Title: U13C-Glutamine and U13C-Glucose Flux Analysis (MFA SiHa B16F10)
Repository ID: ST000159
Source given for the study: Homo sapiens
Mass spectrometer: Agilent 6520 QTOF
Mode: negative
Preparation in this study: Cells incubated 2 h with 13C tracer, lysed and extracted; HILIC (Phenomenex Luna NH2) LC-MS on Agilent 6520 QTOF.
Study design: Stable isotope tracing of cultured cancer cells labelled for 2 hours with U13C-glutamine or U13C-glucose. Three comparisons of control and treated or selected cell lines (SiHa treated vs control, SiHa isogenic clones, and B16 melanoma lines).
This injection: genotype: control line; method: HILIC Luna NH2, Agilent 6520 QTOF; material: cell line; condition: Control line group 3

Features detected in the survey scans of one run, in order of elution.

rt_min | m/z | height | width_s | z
20.18 | 332.878 | 1.4e3 | 12 | -
20.18 | 400.860 | 1.1e3 | 30 | -
20.18 | 694.229 | 1.1e3 | 20 | -
20.19 | 276.928 | 1.1e3 | 22 | -
20.21 | 230.859 | 1.1e3 | 10 | -
20.21 | 643.204 | 1.0e3 | 19 | -
20.23 | 176.924 | 3.2e3 | 23 | -
20.23 | 195.912 | 2.0e3 | 15 | -
20.23 | 134.973 | 1.8e3 | 186 | -
20.23 | 271.881 | 1.3e3 | 36 | -
20.24 | 177.033 | 1.4e3 | 12 | -
20.26 | 188.904 | 1.4e3 | 50 | -
20.26 | 216.917 | 1.0e3 | 17 | -
20.26 | 193.054 | 1.0e3 | 10 | -
20.28 | 288.912 | 1.9e3 | 17 | -
20.28 | 272.090 | 1.6e3 | 70 | -
20.28 | 693.727 | 1.4e3 | 22 | -
20.29 | 519.927 | 1.9e3 | 20 | -
20.29 | 271.880 | 1.2e3 | 30 | -
20.31 | 459.309 | 1.1e3 | 37 | -
20.31 | 410.563 | 1.0e3 | 26 | -
20.31 | 541.923 | 1.0e3 | 5 | -
20.33 | 402.011 | 2.8e3 | 26 | -
20.33 | 374.854 | 1.9e3 | 31 | -
20.33 | 503.962 | 1.3e3 | 10 | -
20.34 | 356.993 | 1.5e3 | 22 | 1
20.34 | 332.873 | 1.2e3 | 9 | -
20.36 | 264.008 | 1.9e3 | 159 | -
20.36 | 502.841 | 1.0e3 | 7 | -
20.38 | 348.859 | 1.3e3 | 22 | -
20.39 | 492.797 | 1.0e3 | 9 | -
20.41 | 354.855 | 2.7e3 | 68 | -
20.41 | 285.048 | 1.6e3 | 151 | -
20.41 | 332.881 | 1.5e3 | 7 | -
20.43 | 551.812 | 1.0e3 | 30 | -
20.44 | 525.935 | 1.1e3 | 17 | -
20.46 | 436.970 | 2.7e3 | 442 | -
20.46 | 404.001 | 1.3e3 | 19 | -
20.46 | 475.303 | 1.2e3 | 82 | -
20.46 | 480.976 | 1.1e3 | 18 | -
20.46 | 484.965 | 1.1e3 | 20 | -
20.46 | 265.009 | 9.9e2 | 24 | -
20.48 | 487.979 | 2.6e3 | 26 | 1
20.48 | 195.032 | 2.0e3 | 68 | -
20.48 | 542.908 | 1.8e3 | 25 | -
20.48 | 248.872 | 1.5e3 | 16 | -
20.48 | 295.889 | 1.4e3 | 51 | -
20.48 | 492.806 | 1.1e3 | 6 | -
20.48 | 507.989 | 1.1e3 | 7 | -
20.48 | 196.995 | 1.0e3 | 9 | -
20.49 | 483.965 | 1.9e3 | 23 | -
20.49 | 276.929 | 1.3e3 | 50 | -
20.49 | 296.884 | 1.0e3 | 12 | -
20.49 | 564.898 | 9.9e2 | 13 | -
20.51 | 285.098 | 1.1e3 | 6 | -
20.53 | 212.910 | 2.2e3 | 5 | -
20.53 | 176.896 | 1.8e3 | 7 | -
20.53 | 233.045 | 1.6e3 | 12 | -
20.54 | 424.978 | 1.9e3 | 21 | -
20.54 | 350.860 | 1.8e3 | 18 | -
20.54 | 408.011 | 1.8e3 | 25 | -
20.56 | 195.911 | 2.0e3 | 11 | -
20.56 | 657.796 | 1.6e3 | 14 | -
20.56 | 524.919 | 1.5e3 | 18 | -
20.56 | 509.001 | 1.2e3 | 10 | -
20.56 | 362.901 | 1.2e3 | 15 | -
20.58 | 416.269 | 1.5e3 | 94 | -
20.59 | 330.900 | 2.0e3 | 66 | -
20.59 | 492.798 | 1.2e3 | 21 | -
20.59 | 551.820 | 1.1e3 | 9 | -
20.59 | 235.110 | 1.0e3 | 33 | -
20.61 | 254.958 | 2.3e3 | 61 | -
20.61 | 581.813 | 1.3e3 | 27 | -
20.61 | 544.940 | 1.3e3 | 26 | -
20.61 | 621.828 | 1.2e3 | 22 | -
20.61 | 362.898 | 1.1e3 | 59 | -
20.63 | 580.822 | 3.1e3 | 18 | -
20.63 | 548.958 | 2.4e3 | 23 | -
20.64 | 431.038 | 2.7e3 | 23 | -
20.64 | 448.002 | 2.7e3 | 25 | -
20.64 | 547.944 | 2.6e3 | 24 | -
20.64 | 158.927 | 1.6e3 | 24 | -
20.64 | 581.895 | 1.4e3 | 24 | -
20.64 | 346.055 | 1.3e3 | 10 | -
20.64 | 603.903 | 9.9e2 | 21 | -
20.66 | 595.798 | 1.3e3 | 26 | -
20.66 | 422.863 | 1.0e3 | 43 | -
20.68 | 308.078 | 2.0e3 | 171 | -
20.68 | 549.952 | 1.7e3 | 24 | 1
20.69 | 545.942 | 1.4e3 | 21 | 1
20.69 | 508.997 | 1.3e3 | 22 | -
20.69 | 271.094 | 1.0e3 | 23 | -
20.71 | 587.937 | 1.4e3 | 19 | -
20.71 | 544.849 | 1.2e3 | 41 | -
20.73 | 532.987 | 1.7e3 | 25 | -
20.73 | 332.884 | 1.1e3 | 12 | -
20.74 | 175.956 | 1.3e3 | 44 | -
20.74 | 373.863 | 1.1e3 | 129 | -
20.76 | 308.838 | 1.1e3 | 71 | -
20.76 | 288.911 | 1.1e3 | 6 | -
20.78 | 516.817 | 1.4e3 | 34 | -
20.78 | 177.036 | 1.2e3 | 6 | -
20.79 | 176.925 | 2.7e3 | 6 | -
20.79 | 212.913 | 2.2e3 | 105 | -
20.79 | 348.856 | 1.4e3 | 26 | -
20.79 | 416.271 | 1.3e3 | 92 | -
20.79 | 699.797 | 1.0e3 | 31 | -
20.81 | 350.860 | 1.9e3 | 70 | -
20.81 | 514.946 | 1.2e3 | 91 | -
20.83 | 434.971 | 1.6e3 | 278 | -
20.83 | 195.936 | 1.5e3 | 16 | -
20.83 | 211.914 | 1.1e3 | 20 | -
20.84 | 314.889 | 1.7e3 | 15 | -
20.84 | 273.883 | 1.3e3 | 127 | -
20.86 | 350.912 | 1.2e3 | 41 | -
20.88 | 332.879 | 1.7e3 | 30 | -
20.89 | 254.957 | 2.3e3 | 21 | -
20.89 | 275.107 | 1.2e3 | 14 | -
20.89 | 761.767 | 1.0e3 | 29 | -
20.91 | 233.044 | 1.7e3 | 31 | -
20.91 | 521.846 | 1.4e3 | 51 | -
20.93 | 553.818 | 1.8e3 | 68 | -
20.94 | 176.923 | 2.6e3 | 9 | -
20.94 | 195.907 | 2.0e3 | 23 | -
20.94 | 276.925 | 1.3e3 | 15 | -
20.96 | 253.021 | 2.0e3 | 96 | -
20.96 | 314.883 | 1.9e3 | 9 | -
20.96 | 1001.918 | 1.3e3 | 184 | -
20.98 | 195.029 | 1.6e3 | 14 | -
20.98 | 759.766 | 1.2e3 | 9 | -
20.98 | 561.818 | 1.2e3 | 33 | -
20.98 | 285.097 | 1.0e3 | 23 | -
20.99 | 613.786 | 1.1e3 | 50 | -
21.01 | 452.823 | 1.2e3 | 22 | -
21.03 | 270.932 | 2.0e3 | 9 | -
21.03 | 348.862 | 1.7e3 | 12 | -
21.03 | 623.818 | 1.1e3 | 15 | -
21.04 | 177.034 | 1.5e3 | 24 | -
21.06 | 560.807 | 2.3e3 | 44 | -
21.06 | 312.986 | 1.9e3 | 63 | -
21.06 | 288.913 | 1.5e3 | 47 | -
21.06 | 417.870 | 1.0e3 | 58 | -
21.08 | 176.927 | 2.8e3 | 13 | -
21.08 | 265.005 | 1.2e3 | 12 | -
21.08 | 271.880 | 1.2e3 | 50 | -
21.08 | 356.848 | 1.2e3 | 48 | -
21.09 | 260.919 | 2.6e3 | 85 | -
21.11 | 116.929 | 1.5e3 | 82 | -
21.11 | 983.001 | 1.2e3 | 52 | -
21.11 | 275.107 | 1.1e3 | 6 | -
21.14 | 276.932 | 1.2e3 | 10 | -
21.14 | 408.824 | 1.2e3 | 30 | -
21.16 | 604.812 | 1.1e3 | 42 | -
21.18 | 264.010 | 1.5e3 | 9 | -
21.18 | 438.879 | 1.0e3 | 11 | -
21.19 | 362.896 | 1.1e3 | 17 | -
21.21 | 176.045 | 2.1e3 | 98 | -
21.21 | 192.070 | 1.3e3 | 49 | -
21.21 | 272.091 | 1.2e3 | 39 | -
21.23 | 597.820 | 1.4e3 | 52 | -
21.23 | 150.939 | 1.3e3 | 12 | -
21.23 | 193.054 | 1.3e3 | 89 | -
21.23 | 208.070 | 1.2e3 | 38 | -
21.23 | 459.307 | 1.1e3 | 15 | -
21.26 | 516.827 | 1.4e3 | 10 | -
21.26 | 447.274 | 1.2e3 | 91 | -
21.26 | 641.779 | 1.0e3 | 14 | -
21.26 | 630.794 | 9.9e2 | 78 | -
21.28 | 176.980 | 1.9e3 | 128 | -
21.28 | 449.290 | 1.9e3 | 130 | -
21.28 | 177.036 | 1.5e3 | 15 | -
21.29 | 254.906 | 2.9e3 | 64 | -
21.29 | 176.924 | 2.8e3 | 7 | -
21.29 | 195.033 | 1.8e3 | 31 | -
21.29 | 233.046 | 1.5e3 | 9 | -
21.31 | 314.889 | 2.1e3 | 7 | -
21.31 | 275.105 | 1.1e3 | 24 | -
21.33 | 637.790 | 1.8e3 | 10 | -
21.33 | 408.822 | 1.2e3 | 14 | -
21.34 | 348.859 | 1.4e3 | 22 | -
21.34 | 265.005 | 1.0e3 | 13 | -
21.36 | 330.848 | 2.1e3 | 160 | 1
21.38 | 176.928 | 3.0e3 | 8 | -
21.39 | 196.991 | 1.1e3 | 33 | -
21.43 | 195.905 | 1.6e3 | 14 | -
21.43 | 195.936 | 1.2e3 | 14 | -
21.44 | 176.924 | 2.5e3 | 5 | -
21.44 | 285.098 | 1.2e3 | 27 | -
21.46 | 314.877 | 2.0e3 | 10 | 1
21.46 | 195.032 | 1.6e3 | 17 | -
21.49 | 392.847 | 1.1e3 | 53 | -
21.49 | 526.996 | 1.1e3 | 21 | -
21.49 | 271.097 | 1.0e3 | 12 | -
21.51 | 195.909 | 2.1e3 | 12 | -
21.51 | 235.920 | 1.2e3 | 29 | -
21.51 | 175.957 | 1.2e3 | 35 | -
21.53 | 340.895 | 1.5e3 | 77 | -
21.53 | 348.857 | 1.4e3 | 5 | -
21.54 | 521.981 | 2.9e3 | 23 | -
21.54 | 442.015 | 1.8e3 | 21 | 1
21.54 | 193.058 | 1.0e3 | 11 | -
21.54 | 382.903 | 1.0e3 | 59 | -
21.56 | 461.292 | 1.1e3 | 40 | -
21.59 | 330.901 | 1.9e3 | 56 | -
21.59 | 433.294 | 1.5e3 | 53 | -
21.59 | 196.992 | 1.2e3 | 12 | -
21.59 | 211.916 | 1.1e3 | 52 | -
21.61 | 176.893 | 1.7e3 | 8 | -
21.61 | 516.829 | 1.7e3 | 19 | -
21.63 | 356.995 | 1.8e3 | 88 | -
21.63 | 492.802 | 1.2e3 | 56 | -
21.63 | 630.794 | 1.0e3 | 42 | -
21.64 | 176.976 | 1.6e3 | 8 | -
21.66 | 196.909 | 3.2e3 | 18 | -
21.66 | 317.892 | 2.1e3 | 117 | -
21.68 | 233.042 | 1.6e3 | 27 | -
21.69 | 270.931 | 1.9e3 | 13 | -
21.71 | 216.917 | 1.1e3 | 56 | -
21.71 | 271.882 | 1.0e3 | 21 | -
21.73 | 208.935 | 2.0e3 | 100 | -
21.73 | 296.882 | 1.1e3 | 116 | -
21.74 | 537.807 | 1.9e3 | 100 | 1
21.74 | 275.107 | 1.3e3 | 30 | -
21.76 | 408.825 | 1.4e3 | 36 | -
21.76 | 664.781 | 1.1e3 | 46 | -
21.76 | 563.851 | 1.0e3 | 10 | -
21.78 | 273.884 | 1.1e3 | 76 | -
21.81 | 314.888 | 2.0e3 | 17 | -
21.81 | 521.849 | 1.5e3 | 25 | -
21.81 | 422.866 | 1.1e3 | 7 | -
21.83 | 804.774 | 1.0e3 | 21 | -
21.83 | 538.800 | 1.0e3 | 19 | -
21.83 | 364.890 | 1.0e3 | 49 | -
21.86 | 198.954 | 1.7e3 | 87 | -
21.88 | 374.856 | 2.2e3 | 64 | -
21.91 | 332.883 | 1.8e3 | 43 | -
21.91 | 521.845 | 1.6e3 | 56 | -
21.91 | 416.268 | 1.0e3 | 14 | -
21.93 | 598.818 | 1.1e3 | 11 | -
21.94 | 314.884 | 2.1e3 | 9 | -
21.94 | 195.906 | 1.7e3 | 23 | -
21.94 | 248.973 | 1.0e3 | 22 | -
21.96 | 150.939 | 1.2e3 | 13 | -
21.96 | 556.806 | 1.0e3 | 23 | -
21.98 | 314.880 | 2.4e3 | 6 | -
21.98 | 382.902 | 1.1e3 | 28 | -
21.99 | 348.857 | 1.4e3 | 8 | -
21.99 | 551.816 | 1.2e3 | 23 | -
22.01 | 598.826 | 1.1e3 | 5 | -
22.01 | 432.267 | 9.9e2 | 16 | -
22.06 | 150.942 | 1.2e3 | 5 | -
22.08 | 348.862 | 1.6e3 | 6 | -
22.08 | 265.003 | 1.0e3 | 19 | -
22.09 | 195.032 | 1.5e3 | 40 | -
22.09 | 545.845 | 1.2e3 | 73 | -
22.09 | 551.809 | 1.1e3 | 14 | -
22.11 | 957.970 | 1.7e3 | 295 | -
22.11 | 168.963 | 1.5e3 | 119 | -
22.11 | 271.881 | 1.0e3 | 30 | -
22.13 | 253.021 | 1.8e3 | 35 | -
22.13 | 264.008 | 1.3e3 | 51 | -
22.13 | 484.879 | 1.3e3 | 41 | -
22.13 | 288.911 | 1.1e3 | 12 | -
22.14 | 260.920 | 2.9e3 | 50 | -
22.14 | 233.045 | 1.5e3 | 6 | -
22.14 | 438.884 | 1.3e3 | 27 | -
22.14 | 812.748 | 1.3e3 | 70 | -
22.14 | 157.123 | 1.0e3 | 6 | -
22.16 | 684.789 | 1.8e3 | 62 | -
22.16 | 285.047 | 1.5e3 | 43 | -
22.16 | 598.821 | 1.2e3 | 11 | -
22.16 | 175.955 | 1.1e3 | 10 | -
22.18 | 320.887 | 1.9e3 | 264 | -
22.18 | 348.858 | 1.5e3 | 27 | -
22.18 | 562.831 | 1.3e3 | 12 | -
22.18 | 177.037 | 1.2e3 | 26 | -
22.18 | 498.849 | 1.0e3 | 47 | -
22.19 | 275.106 | 1.4e3 | 85 | -
22.19 | 582.812 | 1.1e3 | 49 | -
22.21 | 942.715 | 1.1e3 | 36 | -
22.23 | 340.893 | 1.6e3 | 18 | -
22.23 | 376.857 | 1.0e3 | 43 | -
22.24 | 307.077 | 1.7e3 | 6 | -
22.24 | 356.848 | 1.1e3 | 71 | -
22.26 | 620.813 | 1.0e3 | 37 | -
22.29 | 408.828 | 1.2e3 | 34 | -
22.29 | 484.882 | 1.1e3 | 7 | 1
22.29 | 787.760 | 1.1e3 | 45 | -
22.31 | 314.883 | 2.4e3 | 32 | -
22.31 | 196.993 | 1.4e3 | 52 | -
22.33 | 350.858 | 1.6e3 | 39 | -
22.33 | 198.952 | 1.3e3 | 17 | -
22.33 | 416.270 | 1.0e3 | 67 | -
22.33 | 157.124 | 1.0e3 | 61 | -
22.34 | 516.826 | 1.6e3 | 13 | -
22.34 | 285.096 | 1.2e3 | 27 | -
22.36 | 438.881 | 1.4e3 | 11 | -
22.38 | 176.929 | 2.8e3 | 30 | -
22.38 | 276.927 | 1.7e3 | 121 | -
22.38 | 417.875 | 1.2e3 | 8 | -
22.39 | 193.055 | 1.1e3 | 48 | -
22.41 | 422.862 | 1.8e3 | 210 | 1
22.41 | 556.808 | 9.9e2 | 26 | -
22.43 | 516.833 | 1.6e3 | 8 | -
22.43 | 685.786 | 1.1e3 | 138 | 1
22.44 | 254.956 | 1.6e3 | 10 | -
22.44 | 503.837 | 1.1e3 | 53 | -
22.46 | 382.904 | 1.5e3 | 17 | -
22.46 | 443.871 | 1.3e3 | 53 | 1
22.48 | 543.849 | 1.7e3 | 107 | -
22.49 | 212.913 | 1.5e3 | 18 | -
22.49 | 433.294 | 1.2e3 | 35 | -
22.49 | 177.034 | 1.1e3 | 13 | -
22.51 | 516.824 | 1.6e3 | 9 | -
22.51 | 270.932 | 1.6e3 | 8 | -
22.51 | 362.900 | 1.4e3 | 7 | -
22.53 | 275.881 | 2.5e3 | 149 | -
22.53 | 562.839 | 2.0e3 | 92 | -
22.53 | 208.937 | 1.7e3 | 23 | -
22.53 | 537.807 | 1.6e3 | 34 | -
22.53 | 373.865 | 1.3e3 | 114 | -
22.54 | 438.888 | 1.1e3 | 6 | -
22.54 | 483.881 | 1.1e3 | 8 | -
22.56 | 332.885 | 2.1e3 | 31 | -
22.56 | 198.956 | 1.6e3 | 23 | -
22.58 | 285.098 | 1.4e3 | 23 | -
22.58 | 498.849 | 1.1e3 | 58 | -
22.58 | 255.233 | 1.0e3 | 95 | -
22.59 | 595.803 | 2.2e3 | 18 | -
22.61 | 254.959 | 1.9e3 | 16 | -
22.61 | 233.042 | 1.6e3 | 15 | -
22.61 | 175.957 | 1.4e3 | 79 | -
22.63 | 362.896 | 1.9e3 | 242 | -
22.63 | 270.931 | 1.6e3 | 67 | -
22.63 | 350.858 | 1.6e3 | 80 | -
22.63 | 348.862 | 1.5e3 | 28 | -
22.63 | 839.744 | 1.3e3 | 60 | -
22.64 | 582.811 | 1.4e3 | 94 | -
22.64 | 620.818 | 1.1e3 | 48 | -
22.68 | 374.857 | 1.8e3 | 7 | -
22.68 | 177.041 | 1.1e3 | 10 | -
22.69 | 345.015 | 1.2e3 | 46 | -
22.74 | 314.878 | 2.7e3 | 14 | -
22.74 | 216.915 | 1.1e3 | 18 | -
22.74 | 235.920 | 1.1e3 | 6 | -
22.76 | 356.995 | 1.7e3 | 107 | -
22.76 | 382.902 | 1.4e3 | 15 | -
22.76 | 674.793 | 1.2e3 | 80 | -
22.76 | 272.936 | 1.1e3 | 11 | -
22.76 | 538.805 | 1.1e3 | 37 | -
22.78 | 168.966 | 1.2e3 | 13 | -
22.79 | 581.814 | 2.1e3 | 111 | -
22.79 | 212.912 | 1.5e3 | 54 | -
22.79 | 763.764 | 9.9e2 | 68 | -
22.83 | 702.798 | 1.4e3 | 75 | -
22.84 | 379.909 | 3.0e3 | 278 | -
22.84 | 443.867 | 1.2e3 | 21 | -
22.86 | 623.822 | 2.1e3 | 209 | -
22.86 | 562.835 | 1.8e3 | 26 | -
22.86 | 561.819 | 1.7e3 | 49 | -
22.86 | 176.979 | 1.4e3 | 28 | -
22.86 | 664.781 | 1.2e3 | 37 | -
22.88 | 254.956 | 1.8e3 | 10 | -
22.88 | 174.061 | 1.5e3 | 9 | -
22.88 | 438.881 | 1.4e3 | 37 | -
22.89 | 544.846 | 2.7e3 | 181 | 1
22.91 | 382.903 | 1.5e3 | 45 | -
22.91 | 208.071 | 1.3e3 | 179 | -
22.91 | 503.838 | 1.1e3 | 64 | -
22.91 | 665.791 | 1.0e3 | 27 | -
22.93 | 317.891 | 2.2e3 | 81 | -
22.93 | 624.820 | 1.6e3 | 220 | -
22.93 | 727.790 | 1.1e3 | 153 | -
22.94 | 285.047 | 2.1e3 | 69 | -
22.94 | 452.824 | 1.8e3 | 116 | -
22.94 | 522.842 | 1.2e3 | 65 | -
22.94 | 285.095 | 1.2e3 | 71 | -
22.94 | 839.749 | 1.2e3 | 9 | -
22.98 | 701.799 | 2.0e3 | 199 | -
22.99 | 603.815 | 1.7e3 | 115 | -
22.99 | 742.758 | 1.6e3 | 131 | -
22.99 | 198.954 | 1.4e3 | 62 | -
23.01 | 604.813 | 2.1e3 | 224 | -
23.01 | 641.781 | 1.1e3 | 45 | -
23.01 | 193.054 | 1.0e3 | 20 | -
23.01 | 555.813 | 1.0e3 | 93 | -
23.01 | 313.896 | 9.9e2 | 16 | -
23.03 | 176.978 | 1.6e3 | 8 | -
23.03 | 417.870 | 1.2e3 | 16 | -
23.04 | 864.739 | 1.9e3 | 298 | -
23.04 | 350.911 | 1.4e3 | 59 | -
23.08 | 786.761 | 1.5e3 | 209 | -
23.08 | 418.860 | 1.0e3 | 13 | -
23.09 | 683.789 | 2.7e3 | 296 | -
23.09 | 491.802 | 1.5e3 | 72 | -
23.09 | 942.718 | 1.2e3 | 57 | -
23.09 | 195.034 | 1.2e3 | 13 | -
23.09 | 443.872 | 1.1e3 | 6 | -
23.09 | 196.992 | 1.1e3 | 41 | -
23.11 | 621.825 | 3.0e3 | 198 | -
